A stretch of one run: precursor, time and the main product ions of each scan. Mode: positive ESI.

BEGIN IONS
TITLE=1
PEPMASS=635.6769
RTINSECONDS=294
87.0433 10
89.0589 45
133.0837 66
144.0751 8
177.1096 22
349.1769 14
393.2025 22
437.2288 24
481.2539 30
525.2793 37
526.2825 11
569.3051 35
570.3093 12
613.3303 25
633.3320 75
633.6667 71
633.9994 37
635.6708 100
END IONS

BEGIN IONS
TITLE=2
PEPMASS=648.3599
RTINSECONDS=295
87.0432 20
89.0591 78
133.0845 100
144.0758 11
177.1104 40
221.1360 11
305.1531 18
349.1807 23
393.2067 34
437.2327 40
481.2560 56
482.2596 10
525.2833 60
526.2861 16
569.3080 69
570.3109 14
613.3347 50
614.3380 14
END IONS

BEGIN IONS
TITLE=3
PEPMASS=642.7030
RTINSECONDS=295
87.0437 16
89.0590 65
111.0427 8
133.0848 100
134.0879 9
144.0761 8
155.0686 8
177.1105 33
221.1363 9
305.1548 9
349.1790 12
393.2037 14
437.2318 19
481.2567 27
525.2825 28
569.3085 25
613.3352 18
618.6609 9
END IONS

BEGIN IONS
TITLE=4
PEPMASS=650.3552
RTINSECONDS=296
87.0433 12
89.0591 49
133.0845 58
177.1102 23
305.1540 10
349.1793 14
393.2054 23
437.2292 23
481.2581 32
525.2823 36
526.2866 11
569.3087 40
570.3140 9
613.3328 31
648.0093 65
648.3441 59
648.6794 36
650.3499 100
END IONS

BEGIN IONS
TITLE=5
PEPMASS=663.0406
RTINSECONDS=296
87.0451 21
89.0604 86
133.0856 100
144.0771 20
177.1118 45
305.1548 18
349.1829 24
393.2075 28
437.2350 43
481.2608 56
525.2857 57
541.1763 15
569.3135 60
570.3162 16
613.3411 52
614.3453 17
657.3618 28
661.3511 14
END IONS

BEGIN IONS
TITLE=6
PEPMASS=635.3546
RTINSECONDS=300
87.0434 11
89.0604 30
133.0862 48
177.1146 23
261.1324 10
277.0965 9
305.1563 8
349.1842 10
393.2115 19
437.2329 15
481.2628 26
525.2877 36
569.3109 22
570.3165 10
613.3381 19
633.3414 50
633.6782 51
635.3469 100
END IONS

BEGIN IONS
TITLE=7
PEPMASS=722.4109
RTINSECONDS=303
87.0449 17
89.0601 48
133.0855 100
155.0726 12
177.1122 31
217.1041 11
221.1368 10
277.0941 11
287.1498 13
393.2045 17
437.2321 23
481.2611 21
525.2882 37
569.3151 43
570.3101 15
613.3413 28
657.3575 16
701.3928 17
END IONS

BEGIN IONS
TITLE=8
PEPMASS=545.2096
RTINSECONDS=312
355.2631 75
356.2727 12
393.2097 11
409.1832 21
410.1796 8
411.2202 30
412.2237 10
427.1992 9
429.2321 40
430.2328 10
447.2417 39
448.2423 14
465.2574 12
509.1877 14
527.1995 100
528.1992 27
529.2054 8
545.2088 35
END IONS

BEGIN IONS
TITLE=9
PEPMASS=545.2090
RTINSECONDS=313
355.2639 81
356.2680 19
393.2177 10
409.1816 14
411.2196 43
412.2208 12
427.1958 12
429.2303 47
429.2982 18
430.2370 14
430.3027 8
447.2438 41
448.2462 17
491.1750 14
509.1897 23
527.2018 100
528.2026 21
545.2076 33
END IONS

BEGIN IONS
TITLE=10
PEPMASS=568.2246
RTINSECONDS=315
355.2632 10
393.2116 13
394.2153 6
411.2204 40
412.2238 14
429.2318 43
430.2373 12
447.2429 43
448.2452 13
465.2515 14
491.1781 13
509.1879 27
510.1939 6
527.1993 100
528.2021 29
529.2010 7
545.2094 45
546.2133 10
END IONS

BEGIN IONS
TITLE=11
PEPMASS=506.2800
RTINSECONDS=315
147.1162 5
159.1184 4
213.1645 4
227.1818 4
241.1961 4
245.1511 4
247.1689 3
259.1674 3
313.2117 3
337.2499 6
355.2640 100
356.2704 32
373.2743 23
374.2752 8
411.2553 6
413.2672 51
431.2743 4
END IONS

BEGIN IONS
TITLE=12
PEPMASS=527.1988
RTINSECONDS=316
355.2638 34
356.2695 12
393.2154 30
394.2076 7
411.2205 100
412.2221 31
413.2668 11
415.2396 6
427.2187 6
429.2306 75
430.2328 26
447.2431 67
448.2447 17
465.2518 18
491.1740 19
509.1906 32
510.1859 6
527.1973 72
END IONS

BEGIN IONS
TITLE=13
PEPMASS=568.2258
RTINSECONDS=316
355.2633 11
393.2109 12
394.2118 5
411.2208 49
412.2229 13
429.2318 45
430.2368 13
447.2420 46
448.2446 14
465.2533 13
491.1804 14
509.1887 21
510.1919 8
527.1985 100
528.2023 23
529.2001 8
545.2086 39
546.2110 13
END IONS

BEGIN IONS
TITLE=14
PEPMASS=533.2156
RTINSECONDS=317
142.9390 100
355.2642 5
399.2305 5
413.2691 12
415.2447 5
415.3154 3
417.2402 24
418.2410 7
429.2266 5
435.2514 15
436.2507 3
447.2403 8
465.2529 12
481.2463 5
483.2611 21
484.2652 8
531.3605 4
533.2156 19
END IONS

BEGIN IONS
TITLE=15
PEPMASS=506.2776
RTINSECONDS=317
100.0753 6
109.1001 4
159.1188 4
161.1327 6
187.1477 3
199.1447 4
213.1619 4
247.1721 6
337.2556 4
355.2628 100
356.2663 27
357.2703 6
371.2580 4
373.2743 40
374.2761 10
411.2513 7
413.2653 51
472.3468 4
END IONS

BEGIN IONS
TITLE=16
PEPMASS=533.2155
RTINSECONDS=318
142.9394 100
144.9357 5
355.2643 10
356.2676 5
411.2294 4
413.2659 7
415.2482 4
417.2407 22
418.2418 4
429.2329 7
435.2465 13
436.2511 6
447.2421 9
465.2521 8
483.2617 21
484.2668 4
531.2041 10
533.2181 26
END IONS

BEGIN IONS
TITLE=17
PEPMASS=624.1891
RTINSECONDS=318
477.9892 4
540.0057 10
558.0154 3
622.0296 100
END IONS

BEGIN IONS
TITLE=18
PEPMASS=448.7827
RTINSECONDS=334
95.0848 5
105.0716 4
133.1000 5
135.1148 5
147.1163 5
159.1180 17
161.1309 13
337.2553 7
355.2638 18
356.2683 6
411.2209 8
429.2302 33
430.2345 9
445.2298 8
446.2282 5
446.2801 7
446.7858 7
447.2419 100
END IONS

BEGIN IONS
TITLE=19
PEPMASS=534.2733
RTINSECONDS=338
142.9384 31
335.1864 9
353.1984 10
355.2595 6
411.2205 13
417.2386 9
429.2308 28
445.2291 6
447.2403 74
448.2397 17
465.2502 100
466.2582 29
467.2537 9
483.2645 26
484.2676 8
511.2587 29
531.3033 10
532.3113 7
END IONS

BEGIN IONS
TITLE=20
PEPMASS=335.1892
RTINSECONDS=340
97.9671 5
110.9764 4
128.9861 4
295.1195 3
296.1277 3
317.1776 30
318.1859 4
335.1903 100
END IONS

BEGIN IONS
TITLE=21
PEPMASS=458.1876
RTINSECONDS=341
317.1797 21
318.1812 5
333.1463 5
335.1895 100
336.1948 12
353.1995 37
354.2077 6
355.2669 5
END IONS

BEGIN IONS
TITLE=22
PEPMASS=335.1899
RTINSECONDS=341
97.9700 5
110.9758 4
128.9850 8
146.9968 4
317.1811 37
318.1824 7
335.1897 100
END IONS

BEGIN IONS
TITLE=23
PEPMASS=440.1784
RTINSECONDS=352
317.1798 32
318.1838 6
335.1893 100
336.1947 22
337.1979 4
353.1992 64
354.2048 11
END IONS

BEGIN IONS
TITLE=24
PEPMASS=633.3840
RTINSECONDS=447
309.2783 39
310.2867 11
630.3737 12
631.3695 8
633.3858 100
END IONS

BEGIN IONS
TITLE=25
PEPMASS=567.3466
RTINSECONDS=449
309.2773 43
310.2806 9
564.3329 13
564.8410 8
565.3210 5
567.3445 100
END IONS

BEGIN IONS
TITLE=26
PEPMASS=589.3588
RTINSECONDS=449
95.0846 3
133.0860 4
199.0946 3
265.2504 3
309.2800 36
310.2818 9
558.0153 3
586.0511 3
586.3508 9
586.8580 6
587.3502 4
589.3566 100
END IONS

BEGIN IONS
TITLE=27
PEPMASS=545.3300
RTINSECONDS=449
100.0570 4
309.2788 34
310.2848 9
542.3244 12
542.8235 9
543.3140 9
543.8224 4
545.3311 100
END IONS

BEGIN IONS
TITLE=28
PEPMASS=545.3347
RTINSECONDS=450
95.0849 5
161.0650 5
251.0821 7
309.2796 60
310.2807 15
542.3329 14
542.8248 13
543.3115 6
543.8254 5
545.3293 100
END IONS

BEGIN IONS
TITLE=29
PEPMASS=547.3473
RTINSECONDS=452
133.0857 7
309.2780 49
310.2847 8
311.2844 5
544.3408 16
544.8403 7
545.3325 53
545.8351 17
547.3465 100
END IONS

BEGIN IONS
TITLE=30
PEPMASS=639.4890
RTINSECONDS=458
321.2100 13
339.2212 69
340.2242 13
357.2316 100
358.2350 21
375.2424 36
376.2452 8
639.4875 30
END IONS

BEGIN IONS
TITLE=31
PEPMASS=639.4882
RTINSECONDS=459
321.2101 10
339.2206 76
340.2250 13
357.2315 100
358.2349 19
375.2418 38
376.2438 8
639.4880 25
END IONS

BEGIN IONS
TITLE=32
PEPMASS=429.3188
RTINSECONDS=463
165.0906 2
321.2099 5
322.2158 2
339.2215 19
340.2264 6
357.2284 7
358.2320 8
361.2201 3
429.3191 100
END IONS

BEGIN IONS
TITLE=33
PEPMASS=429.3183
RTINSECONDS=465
321.2088 13
339.2223 27
340.2262 9
357.2329 15
375.2418 5
376.2447 6
429.3186 100
END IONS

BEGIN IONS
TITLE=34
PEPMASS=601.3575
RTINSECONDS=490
307.2635 21
598.8405 4
601.3580 100
END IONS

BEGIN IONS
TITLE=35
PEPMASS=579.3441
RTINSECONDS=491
269.2503 5
307.2620 17
308.2678 7
576.3943 3
576.4275 5
579.3439 100
END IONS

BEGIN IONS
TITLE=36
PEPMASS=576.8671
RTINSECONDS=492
95.0842 11
133.0862 12
307.2646 100
308.2661 43
END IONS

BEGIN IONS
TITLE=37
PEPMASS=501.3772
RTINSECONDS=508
499.3380 28
501.3774 100
END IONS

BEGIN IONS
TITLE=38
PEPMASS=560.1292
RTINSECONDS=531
227.0400 17
240.9200 18
357.0676 21
560.1317 100
END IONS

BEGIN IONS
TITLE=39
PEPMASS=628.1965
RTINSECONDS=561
73.0480 10
167.0575 7
223.0646 53
224.0648 12
225.0436 16
281.0511 14
285.0096 27
286.0099 9
297.0811 9
299.0626 45
300.0611 16
301.0630 7
355.0692 100
356.0706 37
357.0681 19
359.0277 23
371.1011 23
429.0896 9
END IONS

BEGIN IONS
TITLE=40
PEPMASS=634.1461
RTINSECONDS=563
223.0634 42
224.0621 15
225.0609 49
226.0421 20
285.0070 16
286.0062 24
287.0069 28
299.0647 20
300.0623 23
301.0561 24
302.0607 19
355.0698 23
356.0721 39
357.0675 73
358.0674 65
362.0257 16
373.0973 15
634.1526 100
END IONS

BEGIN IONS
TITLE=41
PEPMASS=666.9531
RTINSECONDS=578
87.0455 100
117.0894 17
203.1287 17
664.5649 19
END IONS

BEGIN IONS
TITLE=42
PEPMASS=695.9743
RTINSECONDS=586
87.0437 100
175.1331 20
END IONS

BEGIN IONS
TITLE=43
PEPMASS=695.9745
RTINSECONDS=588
87.0445 100
175.1413 15
200.1218 15
203.1284 22
675.4442 39
675.9368 17
END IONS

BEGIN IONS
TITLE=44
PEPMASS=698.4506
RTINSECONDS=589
87.0449 15
203.1301 6
299.0588 5
319.2103 5
355.0677 8
359.0258 4
371.1056 6
417.2457 7
675.4486 9
698.4490 100
END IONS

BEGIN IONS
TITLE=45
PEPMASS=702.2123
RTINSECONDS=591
184.0735 10
223.0633 52
225.0426 13
281.0512 15
285.0094 30
299.0625 41
300.0632 15
355.0699 100
356.0713 29
357.0650 18
359.0282 38
360.0281 13
371.1021 25
429.0886 18
430.0909 9
698.4504 12
698.9535 22
699.4522 12
END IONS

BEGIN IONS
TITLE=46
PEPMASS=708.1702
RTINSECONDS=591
184.0746 13
223.0661 8
224.0635 12
225.0514 9
288.0114 7
299.0602 10
300.0623 8
355.0671 13
356.0697 15
357.0675 27
358.0721 12
360.0305 10
361.0266 9
538.5242 11
705.4539 8
706.1368 16
706.4869 13
708.1689 100
END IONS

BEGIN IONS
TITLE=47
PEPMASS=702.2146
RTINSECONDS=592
184.0732 9
223.0631 38
225.0438 19
281.0530 15
285.0093 31
297.0833 11
299.0613 46
300.0620 11
355.0698 100
356.0710 39
357.0695 20
359.0286 41
371.0995 27
373.0992 9
429.0877 17
698.4532 10
698.9570 21
699.4575 12
END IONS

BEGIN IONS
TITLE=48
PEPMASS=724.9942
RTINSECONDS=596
87.0444 100
175.1326 14
203.1294 23
552.5437 13
723.4695 16
END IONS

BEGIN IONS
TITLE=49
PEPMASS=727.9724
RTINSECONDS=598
87.0444 21
203.1288 5
553.5354 5
704.9808 6
725.5002 5
727.9730 100
END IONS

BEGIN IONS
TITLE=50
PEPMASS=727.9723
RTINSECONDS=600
87.0439 34
203.1286 8
704.4605 13
704.9748 7
724.8170 10
727.9743 100
END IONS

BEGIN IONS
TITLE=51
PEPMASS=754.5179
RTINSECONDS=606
87.0436 100
88.0485 25
145.0870 43
165.0915 20
175.1340 21
203.1277 29
END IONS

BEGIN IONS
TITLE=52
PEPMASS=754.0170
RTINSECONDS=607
87.0441 100
145.0872 25
200.1217 18
203.1272 34
733.9836 17
751.4996 12
END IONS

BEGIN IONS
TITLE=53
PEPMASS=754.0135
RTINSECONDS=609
87.0451 100
117.0906 17
145.0861 18
200.1246 20
203.1298 20
733.4847 26
734.0129 18
END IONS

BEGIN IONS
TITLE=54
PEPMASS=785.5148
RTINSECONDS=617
87.0443 15
88.0463 3
145.0846 5
200.1212 6
203.1279 6
229.1441 3
233.1757 3
261.1650 4
417.2458 4
475.2843 3
533.3322 3
591.3640 3
782.2025 3
782.4923 4
783.1923 6
783.5247 7
783.8763 6
785.5153 100
END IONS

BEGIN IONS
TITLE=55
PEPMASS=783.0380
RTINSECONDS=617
87.0443 100
117.0904 12
145.0848 11
203.1297 30
233.1684 11
299.0630 10
357.0704 10
779.4944 11
781.1843 18
783.0383 16
END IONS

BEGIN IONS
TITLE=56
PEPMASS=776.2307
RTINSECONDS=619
223.0636 35
225.0434 13
281.0515 10
285.0081 22
297.0810 13
299.0606 46
300.0630 13
355.0693 100
356.0699 27
357.0671 22
359.0286 31
360.0291 12
371.1012 38
372.1006 12
373.0946 11
429.0885 29
430.0875 11
445.1192 10
END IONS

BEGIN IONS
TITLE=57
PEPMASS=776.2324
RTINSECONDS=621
167.0571 12
223.0631 35
225.0430 12
281.0509 12
285.0098 22
297.0841 9
299.0603 39
300.0606 14
341.0180 12
355.0690 100
356.0720 39
357.0673 21
359.0284 40
371.1001 43
372.1043 11
429.0900 23
430.0869 14
445.1224 10
END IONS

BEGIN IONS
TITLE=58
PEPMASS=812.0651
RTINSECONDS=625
87.0446 100
145.0879 19
175.1313 17
200.1207 25
203.1279 44
229.1422 19
233.1726 23
261.1691 35
341.1915 17
END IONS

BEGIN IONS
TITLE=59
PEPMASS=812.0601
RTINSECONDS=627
87.0449 100
117.0902 13
175.1319 16
203.1282 46
591.3694 13
791.5348 24
END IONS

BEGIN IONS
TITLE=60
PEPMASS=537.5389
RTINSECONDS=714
281.2956 18
282.2793 100
283.2813 23
299.3045 25
300.2996 5
END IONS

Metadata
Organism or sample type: Mus musculus
Mass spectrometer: maXis
Preparation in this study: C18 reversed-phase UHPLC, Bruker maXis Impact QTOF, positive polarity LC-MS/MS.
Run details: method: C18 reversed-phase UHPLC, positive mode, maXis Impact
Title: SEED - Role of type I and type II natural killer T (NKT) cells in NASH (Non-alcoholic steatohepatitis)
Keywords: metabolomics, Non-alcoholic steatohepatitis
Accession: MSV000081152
